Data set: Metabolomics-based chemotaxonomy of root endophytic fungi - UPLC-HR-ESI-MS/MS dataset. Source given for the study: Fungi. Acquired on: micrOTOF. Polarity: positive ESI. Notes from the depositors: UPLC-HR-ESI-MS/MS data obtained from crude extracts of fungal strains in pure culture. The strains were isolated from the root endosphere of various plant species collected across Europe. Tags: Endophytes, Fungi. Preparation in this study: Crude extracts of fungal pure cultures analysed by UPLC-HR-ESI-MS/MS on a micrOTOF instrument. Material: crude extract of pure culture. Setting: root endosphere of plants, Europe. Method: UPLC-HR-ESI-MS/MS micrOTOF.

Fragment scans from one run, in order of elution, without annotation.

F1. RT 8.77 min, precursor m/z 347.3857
(105.0666, 869) (107.0812, 625)
(109.0618, 408) (145.0961, 878)
(147.0611, 530) (147.1073, 947)
(173.1311, 382) (185.1312, 443)
(189.1362, 400) (189.1537, 443)
(189.1711, 443) (209.1422, 356)
(211.1215, 391) (215.1639, 478)
(223.1361, 417) (247.1336, 356)
(293.2211, 382) (343.3645, 999)

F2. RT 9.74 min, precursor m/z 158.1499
(98.0468, 54) (98.0531, 64)
(98.0593, 39) (100.0631, 632)
(100.0694, 999) (100.0758, 783)
(100.0821, 284) (100.0885, 186)
(100.0948, 122) (100.1012, 54)
(101.0438, 108) (101.0502, 137)
(101.0566, 73) (101.0630, 88)
(101.0693, 137) (101.0757, 166)
(101.0821, 103) (101.0885, 49)

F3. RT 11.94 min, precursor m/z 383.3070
(97.0932, 527) (97.0995, 732)
(97.1058, 581) (102.0421, 452)
(102.0486, 999) (102.0550, 917)
(102.0614, 383) (109.0950, 342)
(109.1016, 322) (121.0960, 445)
(121.1030, 363) (131.0778, 404)
(131.0851, 431) (145.0961, 356)
(161.1216, 335) (199.0001, 349)
(199.1345, 329) (383.3100, 650)
